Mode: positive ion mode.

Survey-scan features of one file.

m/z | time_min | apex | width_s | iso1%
460.370 | 15.52 | 5.8e1 | 8 | -
583.584 | 15.52 | 5.2e1 | 4 | -
409.344 | 15.52 | 5.1e1 | 19 | -
472.467 | 15.52 | 4.5e1 | 5 | -
528.535 | 15.52 | 3.8e1 | 7 | -
444.333 | 15.52 | 3.7e1 | 8 | -
630.572 | 15.53 | 1.0e2 | 19 | -
439.383 | 15.53 | 6.6e1 | 12 | -
631.568 | 15.53 | 5.8e1 | 11 | -
411.353 | 15.53 | 5.6e1 | 2 | -
461.377 | 15.53 | 4.2e1 | 4 | -
472.371 | 15.53 | 4.0e1 | 11 | -
393.309 | 15.53 | 3.4e1 | 3 | -
563.516 | 15.53 | 1.3e2 | 5 | -
470.463 | 15.53 | 1.1e2 | 6 | -
596.596 | 15.53 | 9.9e1 | 7 | 54
357.255 | 15.53 | 6.3e1 | 12 | -
617.571 | 15.53 | 6.2e1 | 4 | -
408.351 | 15.53 | 6.2e1 | 8 | -
611.612 | 15.53 | 3.8e1 | 5 | -
445.317 | 15.54 | 1.1e2 | 15 | -
579.551 | 15.54 | 9.5e1 | 19 | -
595.568 | 15.54 | 9.0e1 | 3 | -
605.558 | 15.54 | 8.4e1 | 30 | -
527.420 | 15.54 | 7.2e1 | 8 | -
488.407 | 15.54 | 6.7e1 | 7 | -
145.956 | 15.54 | 6.6e1 | 26 | -
637.615 | 15.54 | 6.4e1 | 11 | -
554.430 | 15.54 | 6.0e1 | 6 | -
245.876 | 15.54 | 5.8e1 | 6 | -
652.637 | 15.54 | 5.8e1 | 4 | -
668.589 | 15.54 | 5.6e1 | 7 | -
394.338 | 15.54 | 5.3e1 | 13 | -
455.347 | 15.54 | 4.5e1 | 3 | -
671.589 | 15.54 | 4.4e1 | 5 | -
353.289 | 15.54 | 3.4e1 | 3 | -
612.532 | 15.55 | 9.1e1 | 5 | -
593.558 | 15.55 | 8.7e1 | 7 | -
450.395 | 15.55 | 8.3e1 | 15 | -
601.519 | 15.55 | 8.1e1 | 8 | -
585.489 | 15.55 | 7.8e1 | 5 | -
453.407 | 15.55 | 7.4e1 | 3 | -
656.588 | 15.55 | 6.4e1 | 6 | -
568.458 | 15.55 | 5.8e1 | 6 | -
434.354 | 15.55 | 5.4e1 | 11 | -
643.581 | 15.55 | 5.1e1 | 5 | -
542.540 | 15.55 | 4.9e1 | 5 | -
427.378 | 15.55 | 4.4e1 | 3 | -
511.383 | 15.55 | 4.3e1 | 5 | -
256.912 | 15.55 | 3.6e1 | 8 | -
525.499 | 15.56 | 1.2e2 | 5 | -
422.357 | 15.56 | 7.9e1 | 15 | -
436.369 | 15.56 | 7.4e1 | 4 | -
499.497 | 15.56 | 6.2e1 | 7 | -
474.387 | 15.56 | 6.0e1 | 14 | -
629.555 | 15.56 | 5.5e1 | 5 | -
433.338 | 15.56 | 5.0e1 | 8 | -
704.505 | 15.56 | 4.7e1 | 3 | -
453.395 | 15.57 | 8.2e1 | 9 | -
746.535 | 15.57 | 7.5e1 | 10 | -
686.627 | 15.57 | 5.4e1 | 9 | -
542.550 | 15.57 | 4.9e1 | 14 | -
533.345 | 15.57 | 3.8e1 | 6 | -
241.886 | 15.57 | 3.6e1 | 9 | -
556.455 | 15.58 | 1.4e2 | 19 | -
468.446 | 15.58 | 1.2e2 | 5 | -
516.436 | 15.58 | 1.1e2 | 18 | -
660.612 | 15.58 | 8.3e1 | 4 | 52
638.623 | 15.58 | 7.3e1 | 9 | -
435.355 | 15.58 | 7.1e1 | 10 | -
475.378 | 15.58 | 6.2e1 | 3 | -
696.600 | 15.58 | 4.8e1 | 6 | -
273.165 | 15.58 | 4.3e1 | 26 | -
636.615 | 15.58 | 1.2e2 | 6 | -
529.420 | 15.58 | 1.1e2 | 21 | -
401.278 | 15.58 | 9.0e1 | 32 | -
335.276 | 15.58 | 9.0e1 | 8 | -
621.592 | 15.58 | 9.0e1 | 16 | -
573.501 | 15.58 | 8.0e1 | 8 | -
746.546 | 15.58 | 7.1e1 | 8 | -
619.420 | 15.58 | 5.6e1 | 19 | -
645.587 | 15.58 | 4.9e1 | 5 | -
494.800 | 15.58 | 4.4e1 | 4 | -
570.581 | 15.58 | 4.1e1 | 5 | -
186.981 | 15.59 | 1.2e2 | 31 | -
243.883 | 15.59 | 1.1e2 | 8 | 28
612.516 | 15.59 | 8.8e1 | 4 | -
670.593 | 15.59 | 7.1e1 | 8 | -
499.385 | 15.59 | 6.0e1 | 18 | -
573.411 | 15.59 | 5.3e1 | 4 | -
790.562 | 15.59 | 5.2e1 | 7 | -
597.592 | 15.59 | 4.7e1 | 9 | -
354.289 | 15.59 | 4.2e1 | 6 | -
313.234 | 15.59 | 4.1e1 | 5 | -
683.590 | 15.59 | 3.7e1 | 3 | -
497.475 | 15.60 | 1.1e2 | 8 | -
449.371 | 15.60 | 7.0e1 | 9 | -
282.276 | 15.60 | 6.2e1 | 10 | -
596.487 | 15.60 | 5.3e1 | 4 | -
672.509 | 15.60 | 4.3e1 | 7 | -
336.293 | 15.60 | 3.6e1 | 13 | -
450.388 | 15.61 | 8.8e1 | 8 | -
502.423 | 15.61 | 8.6e1 | 9 | -
467.419 | 15.61 | 7.9e1 | 8 | -
423.343 | 15.61 | 7.9e1 | 5 | -
810.510 | 15.61 | 7.7e1 | 6 | -
141.960 | 15.61 | 6.8e1 | 4 | -
461.365 | 15.61 | 6.2e1 | 7 | -
610.503 | 15.61 | 4.8e1 | 6 | -
286.906 | 15.61 | 4.8e1 | 5 | -
678.229 | 15.61 | 4.3e1 | 10 | -
688.498 | 15.61 | 3.5e1 | 7 | -
834.570 | 15.61 | 3.4e1 | 11 | -
572.500 | 15.62 | 1.4e2 | 4 | -
464.409 | 15.62 | 1.1e2 | 50 | -
456.446 | 15.62 | 9.9e1 | 3 | -
581.564 | 15.62 | 9.4e1 | 7 | -
650.625 | 15.62 | 8.5e1 | 9 | -
514.517 | 15.62 | 7.1e1 | 11 | -
633.588 | 15.62 | 6.7e1 | 20 | -
514.423 | 15.62 | 6.6e1 | 9 | -
582.472 | 15.62 | 5.6e1 | 7 | -
471.352 | 15.62 | 5.1e1 | 9 | -
291.249 | 15.62 | 5.1e1 | 19 | -
659.496 | 15.62 | 5.0e1 | 6 | -
149.025 | 15.62 | 4.9e1 | 49 | -
407.334 | 15.62 | 4.8e1 | 9 | -
339.337 | 15.62 | 4.0e1 | 5 | -
188.974 | 15.62 | 3.4e1 | 4 | -
561.502 | 15.63 | 1.3e2 | 14 | -
505.441 | 15.63 | 8.8e1 | 5 | -
477.405 | 15.63 | 7.3e1 | 33 | -
649.622 | 15.63 | 5.5e1 | 12 | -
412.369 | 15.63 | 4.9e1 | 7 | -
568.556 | 15.64 | 1.3e2 | 10 | -
543.432 | 15.64 | 7.9e1 | 7 | -
712.610 | 15.64 | 5.5e1 | 4 | -
627.544 | 15.64 | 5.0e1 | 4 | -
555.439 | 15.64 | 4.9e1 | 5 | -
420.342 | 15.64 | 4.3e1 | 6 | -
680.675 | 15.64 | 3.5e1 | 6 | -
440.346 | 15.64 | 1.4e2 | 6 | -
438.384 | 15.64 | 1.1e2 | 3 | -
589.524 | 15.64 | 1.0e2 | 6 | -
674.627 | 15.64 | 7.4e1 | 6 | -
439.376 | 15.64 | 6.1e1 | 6 | -
500.502 | 15.64 | 6.0e1 | 14 | -
489.319 | 15.64 | 5.7e1 | 4 | -
649.607 | 15.64 | 5.7e1 | 4 | -
471.458 | 15.64 | 4.8e1 | 11 | -
577.372 | 15.64 | 4.8e1 | 10 | -
710.626 | 15.64 | 4.0e1 | 5 | -
458.464 | 15.64 | 3.7e1 | 9 | -
511.488 | 15.65 | 1.4e2 | 38 | -
658.484 | 15.65 | 1.2e2 | 4 | -
612.533 | 15.65 | 1.1e2 | 6 | -
603.544 | 15.65 | 8.9e1 | 20 | -
463.382 | 15.65 | 6.8e1 | 12 | -
397.334 | 15.65 | 5.7e1 | 10 | -
513.408 | 15.65 | 5.7e1 | 8 | -
415.289 | 15.65 | 5.4e1 | 4 | -
702.664 | 15.65 | 4.7e1 | 6 | -
353.279 | 15.65 | 4.4e1 | 7 | -
459.347 | 15.66 | 6.9e1 | 4 | -
366.315 | 15.66 | 6.8e1 | 5 | -
661.617 | 15.66 | 6.4e1 | 3 | -
527.418 | 15.66 | 5.8e1 | 5 | -
515.419 | 15.66 | 5.0e1 | 6 | -
541.423 | 15.66 | 4.9e1 | 7 | -
412.381 | 15.66 | 4.6e1 | 5 | -
363.267 | 15.66 | 3.8e1 | 4 | -
720.710 | 15.66 | 3.4e1 | 4 | -
505.433 | 15.67 | 9.1e1 | 4 | -
527.525 | 15.67 | 8.2e1 | 19 | -
629.551 | 15.67 | 6.2e1 | 4 | -
688.644 | 15.67 | 6.2e1 | 13 | -
716.537 | 15.67 | 5.8e1 | 17 | -
379.300 | 15.67 | 5.7e1 | 5 | -
426.388 | 15.67 | 5.4e1 | 12 | -
385.342 | 15.67 | 4.2e1 | 4 | -
322.292 | 15.67 | 3.7e1 | 6 | -
396.327 | 15.68 | 1.0e2 | 28 | -
607.571 | 15.68 | 9.2e1 | 24 | -
451.383 | 15.68 | 8.3e1 | 14 | -
437.365 | 15.68 | 7.1e1 | 9 | -
501.392 | 15.68 | 6.4e1 | 5 | -
339.342 | 15.68 | 4.2e1 | 3 | -
516.435 | 15.69 | 1.3e2 | 27 | -
636.605 | 15.69 | 1.2e2 | 4 | -
591.537 | 15.69 | 1.2e2 | 4 | -
519.453 | 15.69 | 1.1e2 | 25 | -
603.536 | 15.69 | 9.5e1 | 3 | -
609.583 | 15.69 | 9.4e1 | 4 | -
664.641 | 15.69 | 7.8e1 | 6 | -
676.640 | 15.69 | 7.4e1 | 21 | -
380.322 | 15.69 | 6.7e1 | 14 | -
286.902 | 15.69 | 5.2e1 | 4 | -
707.470 | 15.69 | 4.3e1 | 3 | -
669.276 | 15.69 | 1.3e2 | 7 | -
462.392 | 15.69 | 7.4e1 | 4 | -
